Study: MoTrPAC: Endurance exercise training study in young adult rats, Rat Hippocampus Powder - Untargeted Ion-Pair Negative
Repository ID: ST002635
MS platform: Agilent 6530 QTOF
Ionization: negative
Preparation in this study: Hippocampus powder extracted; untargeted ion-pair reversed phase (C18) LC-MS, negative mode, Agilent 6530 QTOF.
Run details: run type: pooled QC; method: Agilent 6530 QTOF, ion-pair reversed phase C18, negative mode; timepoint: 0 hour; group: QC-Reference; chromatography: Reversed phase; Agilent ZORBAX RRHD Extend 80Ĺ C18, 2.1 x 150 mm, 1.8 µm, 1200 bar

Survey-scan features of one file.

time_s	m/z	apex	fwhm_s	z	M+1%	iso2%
322	216.854	1.3e3	18	-	-	-
322	605.910	1.1e3	27	-	-	-
322	117.929	9.7e2	14	-	-	-
323	211.960	1.3e3	8	-	-	-
323	704.907	1.2e3	16	-	-	-
323	647.897	1.0e3	30	-	-	-
324	333.060	2.0e3	7	-	-	-
324	472.972	1.1e3	7	-	-	-
324	415.062	9.6e2	6	-	-	-
325	556.970	1.1e3	43	-	-	-
325	492.958	9.7e2	12	-	-	-
326	531.981	1.3e3	24	-	-	-
329	1052.948	9.5e2	47	-	-	-
330	730.203	2.3e3	6	1	35	-
330	748.126	2.0e3	6	-	-	-
330	232.976	1.1e3	29	-	-	-
330	701.111	1.1e3	4	-	-	-
332	462.925	1.0e3	24	-	-	-
333	445.920	1.2e3	6	-	-	-
334	1051.946	1.7e3	58	-	-	-
334	273.038	1.6e3	5	-	-	-
336	362.291	1.4e3	6	-	-	-
337	504.935	1.3e3	32	-	-	-
337	665.874	9.6e2	7	-	-	-
338	201.958	1.8e3	10	-	-	-
338	161.942	1.1e3	15	-	-	-
339	528.049	1.1e3	4	-	-	-
340	748.125	3.7e3	7	1	67	-
340	701.111	2.8e3	6	1	43	-
340	485.032	2.1e3	6	-	-	-
340	390.965	1.2e3	59	-	-	-
340	704.119	1.2e3	5	-	-	-
340	377.005	1.0e3	9	-	-	-
340	249.978	9.9e2	21	-	-	-
340	812.208	9.6e2	5	-	-	-
341	324.094	2.2e3	7	-	-	-
342	422.931	1.4e3	36	-	-	-
342	406.097	1.1e3	5	-	-	-
342	995.283	1.0e3	4	-	-	-
343	496.024	2.1e3	5	-	-	-
343	493.017	2.0e3	6	-	-	-
343	434.992	1.3e3	6	-	-	-
343	591.970	1.0e3	6	-	-	-
344	533.187	2.8e3	5	-	-	-
344	266.090	2.8e3	7	-	-	-
344	380.030	2.3e3	6	-	-	-
344	481.955	2.3e3	5	-	-	-
344	589.107	1.9e3	5	-	-	-
344	464.033	1.9e3	9	-	-	-
344	475.011	1.8e3	7	-	-	-
344	554.984	1.7e3	9	-	-	-
344	557.991	1.5e3	7	-	-	-
344	538.017	1.2e3	5	-	-	-
344	509.964	1.1e3	8	-	-	-
345	521.047	2.2e3	6	-	-	-
345	141.017	2.1e3	7	-	-	-
345	349.012	1.8e3	5	-	-	-
345	557.015	1.6e3	7	-	-	-
345	615.002	1.3e3	8	-	-	-
345	597.033	1.3e3	7	-	-	-
345	530.931	9.5e2	9	-	-	-
346	399.027	2.2e3	8	-	-	-
346	556.978	1.2e3	6	-	-	-
346	514.962	1.1e3	10	-	-	-
349	118.925	2.2e3	8	-	-	-
349	251.973	1.2e3	14	-	-	-
351	131.943	1.3e3	5	-	-	-
352	102.976	2.9e3	14	-	-	-
352	99.926	2.5e3	9	-	-	-
352	234.976	2.3e3	6	-	-	-
352	132.924	1.7e3	15	-	-	-
352	161.943	1.6e3	8	-	-	-
352	982.021	1.0e3	32	-	-	-
353	191.020	3.3e3	7	-	-	-
353	308.098	1.3e3	6	-	-	-
355	245.043	3.0e3	5	-	-	-
356	632.205	3.7e3	5	-	-	-
356	448.112	1.3e3	6	-	-	-
357	730.180	3.1e3	4	-	-	-
357	298.025	2.3e3	4	-	-	-
357	179.997	2.0e3	4	-	-	-
357	196.895	1.7e3	6	-	-	-
357	746.177	1.6e3	4	-	-	-
358	582.068	3.1e3	4	-	-	-
358	242.034	3.0e3	3	-	-	-
358	639.765	2.9e3	4	-	-	-
358	759.725	2.6e3	4	-	-	-
358	618.159	2.3e3	4	-	-	-
358	314.906	2.2e3	6	-	-	-
358	800.002	2.0e3	5	-	-	-
358	680.042	1.8e3	4	-	-	-
358	428.846	1.2e3	6	-	-	-
358	977.659	1.0e3	4	-	-	-
359	390.901	4.1e3	4	-	-	-
359	526.824	3.2e3	4	-	-	-
359	744.760	3.1e3	6	-	-	-
359	624.802	2.4e3	4	-	-	-
359	346.296	2.3e3	4	-	-	-
359	836.096	2.0e3	4	-	-	-
359	842.737	2.0e3	5	-	-	-
359	762.733	1.6e3	5	-	-	-
359	882.690	1.4e3	6	-	-	-
359	412.883	1.4e3	6	-	-	-
359	664.753	1.0e3	5	-	-	-
359	1054.035	9.7e2	4	-	-	-
360	532.841	3.7e3	6	-	-	-
360	630.818	2.7e3	5	-	-	-
360	864.719	2.0e3	5	-	-	-
360	646.785	1.7e3	7	-	-	-
360	611.144	1.5e3	19	-	-	-
360	962.694	1.1e3	5	-	-	-
360	728.794	9.7e2	4	-	-	-
361	750.777	2.7e3	5	-	-	-
361	652.799	2.7e3	4	-	-	-
361	132.901	2.3e3	6	-	-	-
361	766.744	1.7e3	4	-	-	-
361	434.863	1.6e3	6	-	-	-
361	848.752	1.2e3	4	-	-	-
361	984.677	1.1e3	3	-	-	-
361	958.973	1.0e3	23	-	-	-
362	456.012	3.5e3	7	1	37	60
362	137.892	2.3e3	7	-	-	-
364	401.946	2.5e3	7	-	-	-
364	399.948	2.3e3	18	-	-	-
364	436.944	1.4e3	15	1	26	75
364	459.009	1.0e3	6	-	-	-
370	72.943	1.0e3	18	-	-	-
371	92.928	1.3e3	10	-	-	-
371	154.869	1.0e3	6	-	-	-
372	153.869	2.2e3	18	-	-	-
372	70.947	1.7e3	16	-	-	-
374	474.002	1.0e3	10	-	-	-
375	155.866	2.1e3	18	-	-	-
376	956.975	3.4e3	21	-	-	-
383	197.808	2.4e3	7	-	-	-
383	195.811	2.2e3	5	-	-	-
383	199.804	1.2e3	7	-	-	-
386	406.318	1.5e3	10	-	-	-
387	307.035	3.5e3	11	-	-	-
387	613.064	1.3e3	5	-	-	-
387	643.075	1.2e3	6	-	-	-
387	370.223	1.0e3	9	-	-	-
388	201.038	3.8e3	7	-	-	-
388	425.065	3.4e3	5	-	-	-
388	471.043	2.2e3	7	-	-	-
388	549.035	1.8e3	4	1	49	-
388	313.051	1.7e3	10	-	-	-
388	395.054	1.6e3	5	-	-	-
388	534.069	1.3e3	5	-	-	-
389	389.039	3.0e3	6	-	-	-
389	501.052	2.5e3	5	-	-	-
389	459.003	2.4e3	6	-	-	-
389	346.991	1.9e3	6	-	-	-
389	526.171	1.4e3	8	-	-	-
389	537.079	1.3e3	6	-	-	-
389	539.005	1.3e3	12	-	-	-
389	553.044	1.2e3	5	-	-	-
389	477.052	1.1e3	6	-	-	-
390	359.027	2.1e3	7	-	-	-
390	441.031	1.8e3	7	-	-	-
390	446.992	1.7e3	6	-	-	-
390	565.021	1.5e3	9	-	-	-
390	571.017	1.1e3	6	-	-	-
390	277.024	9.5e2	5	-	-	-
391	450.975	1.3e3	12	-	-	-
391	523.032	1.1e3	6	-	-	-
391	559.005	1.1e3	7	-	-	-
392	411.019	2.1e3	12	-	-	-
392	463.014	1.9e3	7	1	29	-
392	528.993	1.6e3	7	-	-	-
392	234.976	1.3e3	26	-	-	-
392	526.960	1.2e3	7	-	-	-
392	420.967	1.2e3	6	-	-	-
392	417.036	1.1e3	10	-	-	-
392	388.955	1.1e3	5	-	-	-
392	610.997	9.5e2	4	-	-	-
393	453.009	2.5e3	6	-	-	-
393	535.009	1.6e3	7	-	-	-
393	493.024	1.5e3	7	-	-	-
393	400.975	1.1e3	11	-	-	-
394	381.010	3.1e3	9	-	-	-
394	498.983	2.1e3	9	-	-	-
394	371.006	1.4e3	11	-	-	-
395	505.002	3.3e3	19	1	27	-
395	59.015	2.4e3	17	-	-	-
395	587.003	2.0e3	14	-	-	-
395	480.983	1.8e3	21	-	-	-
395	368.971	1.5e3	12	-	-	-
395	598.960	1.3e3	10	-	-	-
395	532.975	1.2e3	12	-	-	-
396	340.995	1.4e3	6	-	-	-
396	622.976	1.4e3	10	-	-	-
396	456.998	1.3e3	8	-	-	-
396	522.969	1.2e3	13	-	-	-
396	374.992	1.2e3	16	-	-	-
396	265.042	1.2e3	8	-	-	-
396	562.991	1.1e3	21	-	-	-
396	329.017	1.1e3	9	-	-	-
396	680.958	1.0e3	9	-	-	-
397	422.998	3.8e3	19	-	-	-
397	217.003	2.8e3	11	-	-	-
397	1037.933	2.0e3	25	-	-	-
397	473.084	2.0e3	6	-	-	-
397	543.046	1.7e3	9	-	-	-
397	391.082	1.7e3	6	-	-	-
397	540.974	1.4e3	13	-	-	-
397	440.965	1.3e3	8	-	-	-
397	96.970	1.3e3	4	-	-	-
397	628.986	1.2e3	15	-	-	-
398	461.047	2.1e3	9	-	-	-
398	531.093	2.0e3	5	-	-	-
398	99.926	1.9e3	8	-	-	-
398	398.981	1.6e3	13	-	-	-
398	171.028	1.6e3	12	-	-	-
398	299.007	1.4e3	14	-	-	-
398	601.058	1.4e3	7	-	-	-
398	607.080	1.4e3	4	-	-	-
398	648.199	1.3e3	26	-	-	-
398	392.962	1.2e3	8	-	-	-
398	643.048	1.1e3	9	-	-	-
398	363.066	1.1e3	8	-	-	-
399	361.071	4.0e3	8	-	-	-
399	525.078	3.8e3	10	-	-	-
399	587.142	3.0e3	6	-	-	-
399	94.926	3.0e3	8	-	-	-
399	505.141	2.9e3	7	-	-	-
399	285.085	2.8e3	5	-	-	-
399	116.973	2.4e3	8	-	-	-
399	136.892	2.3e3	9	-	-	-
399	485.063	2.0e3	4	-	-	-
399	115.921	1.9e3	8	-	-	-
399	593.160	1.9e3	4	-	-	-
399	315.095	1.7e3	7	-	-	-
399	409.168	1.7e3	5	-	-	-
399	649.071	1.5e3	9	-	-	-
399	387.024	1.4e3	14	-	-	-
399	655.225	1.1e3	5	-	-	-
399	501.063	1.1e3	8	-	-	-
399	555.086	1.1e3	11	-	-	-
399	463.089	1.0e3	7	-	-	-
400	407.172	3.3e3	5	-	-	-
400	511.157	2.6e3	6	-	-	-
400	567.067	1.8e3	8	-	-	-
400	367.090	1.8e3	7	-	-	-
400	667.182	1.5e3	7	-	-	-
400	507.134	1.5e3	5	-	-	-
400	493.115	1.4e3	5	-	-	-
400	589.138	1.4e3	6	-	-	-
400	307.067	1.4e3	10	-	-	-
400	482.981	1.3e3	10	-	-	-
400	148.980	1.3e3	6	-	-	-
400	523.112	1.2e3	13	-	-	-
400	629.042	1.2e3	10	-	-	-
400	547.049	1.0e3	7	-	-	-
401	329.112	2.7e3	5	-	-	-
401	449.091	2.5e3	7	-	-	-
401	261.041	2.2e3	8	-	-	-
401	487.101	2.1e3	9	-	-	-
401	215.054	1.7e3	6	-	-	-
401	131.945	1.5e3	16	-	-	-
401	569.107	1.4e3	8	-	-	-
401	141.017	1.3e3	22	-	-	-
401	631.165	1.3e3	5	-	-	-
401	1038.932	1.1e3	20	-	-	-
401	633.012	1.0e3	9	-	-	-
401	625.094	1.0e3	8	-	-	-
401	731.208	1.0e3	6	-	-	-
401	1062.010	9.6e2	6	-	-	-
402	160.999	3.1e3	12	-	-	-
402	117.929	1.9e3	14	-	-	-
402	405.098	1.8e3	6	-	-	-
402	162.996	1.4e3	10	-	-	-
402	411.114	1.3e3	8	-	-	-
402	549.165	1.0e3	7	-	-	-
403	499.064	1.1e3	8	-	-	-
404	346.295	2.1e3	21	-	-	-
404	463.008	1.9e3	13	-	-	-
404	500.961	9.7e2	7	-	-	-
405	350.978	2.6e3	5	-	-	-
405	514.983	2.0e3	5	-	-	-
405	516.959	1.8e3	21	-	-	-
405	431.047	1.4e3	7	-	-	-
405	545.006	1.2e3	7	-	-	-
406	171.007	3.6e3	8	-	-	-
406	432.979	2.3e3	5	-	-	-
406	559.004	2.0e3	5	-	-	-
406	477.009	1.9e3	7	-	-	-
406	464.990	1.8e3	13	-	-	-
406	580.986	1.4e3	18	-	-	-
406	100.933	1.3e3	21	-	-	-
406	518.961	9.8e2	8	-	-	-
407	395.004	3.1e3	6	-	-	-
407	467.022	2.8e3	11	-	-	-
407	185.043	2.7e3	11	-	-	-
407	401.022	2.0e3	7	-	-	-
407	483.022	1.9e3	24	-	-	-
407	379.044	1.9e3	13	-	-	-
407	543.011	1.8e3	8	-	-	-
407	482.101	1.8e3	9	-	-	-
407	382.987	1.6e3	13	-	-	-
407	527.049	1.5e3	9	-	-	-
407	385.020	1.4e3	9	-	-	-
407	582.965	1.3e3	8	-	-	-
407	300.985	1.1e3	8	-	-	-
407	460.998	1.1e3	4	-	-	-
407	642.990	9.8e2	8	-	-	-
408	471.041	3.8e3	6	-	-	-
408	439.029	3.3e3	6	-	-	-
408	425.035	3.1e3	8	-	-	-
408	491.032	2.3e3	7	-	-	-
408	499.054	2.1e3	4	-	-	-
408	297.036	2.0e3	6	-	-	-
408	401.017	1.6e3	11	-	-	-
408	647.063	1.6e3	5	-	-	-
408	585.025	1.5e3	13	-	-	-
408	539.002	1.3e3	9	-	-	-
408	543.018	1.3e3	6	-	-	-
408	449.124	1.2e3	9	-	-	-
408	566.969	1.1e3	5	-	-	-
409	393.075	3.8e3	5	-	-	-
409	543.082	3.6e3	6	-	-	-
409	263.008	3.4e3	5	-	-	-
409	305.056	3.2e3	6	-	-	-
409	683.142	3.0e3	4	-	-	-
409	511.046	3.0e3	7	-	-	-
409	583.033	2.8e3	5	-	-	-
409	345.010	2.7e3	6	-	-	-
409	549.023	2.2e3	10	-	-	-
409	457.005	2.2e3	6	-	-	-
409	549.096	2.1e3	6	-	-	-
409	553.042	2.1e3	5	-	-	-
409	639.116	2.0e3	5	-	-	-
409	376.975	2.0e3	6	-	-	-
409	369.048	1.7e3	4	-	-	-
409	411.020	1.3e3	6	-	-	-
409	446.995	1.2e3	5	-	-	-
409	451.055	1.2e3	5	-	-	-
409	709.059	1.1e3	5	-	-	-
409	493.023	1.1e3	7	-	-	-
409	531.123	9.9e2	11	-	-	-
410	391.034	3.1e3	5	-	-	-
410	367.055	3.0e3	5	-	-	-
410	519.103	2.5e3	5	-	-	-
410	563.132	2.4e3	5	-	-	-
410	434.349	2.2e3	5	-	-	-
410	343.032	2.2e3	10	-	-	-
410	1024.040	2.1e3	4	-	-	-
410	577.085	2.1e3	6	-	-	-
410	745.141	2.0e3	4	-	-	-
410	507.040	1.7e3	15	-	-	-
410	637.079	1.6e3	4	-	-	-
410	681.104	1.5e3	4	-	-	-
410	429.044	1.4e3	7	-	-	-
410	284.989	1.3e3	4	-	-	-
410	739.121	1.3e3	4	-	-	-
410	613.093	1.0e3	4	-	-	-
410	539.082	1.0e3	4	-	-	-
411	261.030	1.8e3	6	-	-	-
411	642.071	1.3e3	6	-	-	-
411	611.045	1.1e3	7	-	-	-
412	552.056	2.1e3	4	-	-	-
414	982.016	3.7e3	10	-	-	-
414	1151.995	1.3e3	6	-	-	-
416	1106.059	2.2e3	6	-	-	-
416	792.984	1.8e3	9	-	-	-
417	388.003	2.3e3	7	-	-	-
418	526.171	2.8e3	4	-	-	-
418	590.033	2.5e3	4	-	-	-
418	134.895	2.5e3	7	-	-	-
418	413.037	2.0e3	5	-	-	-
418	514.045	1.9e3	5	-	-	-
418	465.981	1.4e3	6	-	-	-
418	427.035	1.3e3	5	-	-	-
419	483.986	1.5e3	7	-	-	-
419	957.966	1.2e3	5	-	-	-
419	567.975	1.1e3	7	-	-	-
419	464.005	1.1e3	6	-	-	-
420	300.049	1.6e3	6	-	-	-
420	99.926	1.5e3	8	-	-	-
420	632.019	1.2e3	9	-	-	-
420	547.987	1.2e3	11	-	-	-
421	217.003	3.9e3	19	-	-	-
421	387.024	2.6e3	8	-	-	-
421	506.002	1.4e3	10	-	-	-
421	664.959	1.3e3	4	-	-	-
421	392.965	1.0e3	27	-	-	-
421	549.026	1.0e3	10	-	-	-
422	340.994	3.0e3	15	-	-	-
422	562.985	2.3e3	29	-	-	-
422	236.971	1.6e3	9	-	-	-
422	484.974	1.4e3	12	-	-	-
422	618.924	1.3e3	7	-	-	-
422	494.931	1.1e3	17	-	-	-
422	638.966	1.0e3	11	-	-	-
422	728.959	9.9e2	9	-	-	-
423	474.967	2.0e3	25	-	-	-
423	434.951	1.8e3	12	-	-	-
423	669.005	1.6e3	13	-	-	-
423	442.968	1.3e3	16	-	-	-
423	518.954	1.3e3	19	-	-	-
